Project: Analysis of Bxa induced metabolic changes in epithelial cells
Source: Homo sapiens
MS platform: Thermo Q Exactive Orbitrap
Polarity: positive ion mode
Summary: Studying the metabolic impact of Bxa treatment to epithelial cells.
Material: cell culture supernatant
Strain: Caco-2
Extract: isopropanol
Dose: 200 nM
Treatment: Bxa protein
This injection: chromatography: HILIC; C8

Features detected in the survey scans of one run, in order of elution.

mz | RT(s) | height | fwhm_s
576.147 | 452 | 1.8e5 | 4
644.135 | 452 | 1.7e5 | 4
647.221 | 452 | 9.5e4 | 3
440.173 | 452 | 8.6e4 | 4
681.214 | 452 | 3.5e4 | 3
679.671 | 452 | 3.3e4 | 3
749.202 | 452 | 2.9e4 | 3
784.738 | 452 | 2.6e4 | 3
750.745 | 452 | 2.6e4 | 3
579.233 | 452 | 2.3e4 | 4
647.722 | 452 | 1.8e4 | 2
315.127 | 452 | 1.8e4 | 7
715.208 | 453 | 1.4e5 | 3
783.195 | 453 | 9.3e4 | 3
597.112 | 453 | 4.8e4 | 6
786.281 | 453 | 3.8e4 | 3
747.659 | 453 | 1.9e4 | 3
715.710 | 453 | 1.8e4 | 3
575.130 | 453 | 9.0e4 | 8
723.258 | 453 | 2.4e4 | 3
309.162 | 453 | 8.6e4 | 3
377.149 | 453 | 5.6e4 | 4
238.088 | 453 | 4.0e4 | 4
584.197 | 453 | 3.0e4 | 4
516.210 | 453 | 3.0e4 | 3
655.271 | 453 | 2.1e4 | 3
628.326 | 453 | 1.8e4 | 3
306.075 | 454 | 1.5e5 | 5
445.137 | 454 | 5.0e4 | 4
652.185 | 454 | 3.1e4 | 3
86.096 | 454 | 1.6e5 | 4
513.124 | 454 | 3.6e4 | 4
510.038 | 454 | 2.0e4 | 4
442.051 | 454 | 3.1e4 | 4
374.063 | 454 | 2.8e4 | 5
581.111 | 454 | 2.4e4 | 4
134.118 | 455 | 2.4e4 | 4
148.097 | 455 | 4.1e4 | 5
353.135 | 455 | 2.2e4 | 4
165.113 | 456 | 2.9e4 | 8
192.061 | 456 | 2.1e4 | 4
379.249 | 456 | 2.1e4 | 4
365.106 | 456 | 2.0e4 | 8
171.084 | 456 | 1.7e5 | 2
634.877 | 456 | 1.3e5 | 6
260.186 | 456 | 1.3e5 | 3
150.112 | 456 | 6.8e4 | 4
250.178 | 456 | 3.6e4 | 7
86.096 | 457 | 1.7e5 | 8
128.071 | 457 | 3.7e4 | 41
150.058 | 457 | 3.5e4 | 16
330.301 | 457 | 2.8e4 | 9
566.889 | 457 | 1.9e5 | 6
702.864 | 457 | 9.6e4 | 5
546.354 | 457 | 5.6e4 | 4
614.341 | 457 | 2.3e4 | 4
144.065 | 457 | 2.0e4 | 11
472.902 | 457 | 1.9e4 | 5
167.154 | 457 | 1.8e4 | 11
171.085 | 457 | 1.6e5 | 1
118.123 | 457 | 6.6e4 | 4
83.060 | 457 | 2.0e4 | 7
140.068 | 457 | 1.9e4 | 5
552.403 | 457 | 1.8e4 | 4
152.071 | 458 | 1.6e5 | 6
226.945 | 458 | 1.8e4 | 4
770.851 | 458 | 8.3e4 | 5
150.112 | 458 | 8.1e4 | 1
232.917 | 458 | 2.6e4 | 4
317.325 | 458 | 2.4e4 | 8
172.094 | 458 | 1.8e5 | 5
482.406 | 458 | 2.4e4 | 8
322.887 | 458 | 2.1e4 | 4
146.980 | 459 | 3.3e4 | 7
566.455 | 459 | 2.9e4 | 4
120.081 | 459 | 2.7e4 | 15
294.155 | 459 | 2.2e4 | 13
300.905 | 459 | 2.0e4 | 4
438.379 | 459 | 1.9e4 | 8
526.432 | 459 | 1.9e4 | 9
74.096 | 459 | 1.2e5 | 9
164.930 | 459 | 5.5e4 | 5
544.339 | 459 | 3.5e4 | 3
142.948 | 459 | 2.5e4 | 5
130.159 | 459 | 1.8e4 | 9
152.071 | 459 | 1.6e5 | 3
202.078 | 459 | 3.2e4 | 43
118.065 | 459 | 3.1e4 | 10
100.112 | 459 | 2.4e4 | 9
228.196 | 459 | 2.1e4 | 12
134.060 | 459 | 2.0e4 | 7
316.321 | 460 | 1.1e5 | 9
120.102 | 460 | 1.1e5 | 2
166.086 | 460 | 7.6e4 | 17
171.186 | 460 | 3.5e4 | 21
718.838 | 460 | 2.9e4 | 2
399.251 | 460 | 2.6e4 | 8
106.086 | 460 | 2.5e4 | 3
438.206 | 460 | 2.4e4 | 3
786.825 | 460 | 2.0e4 | 2
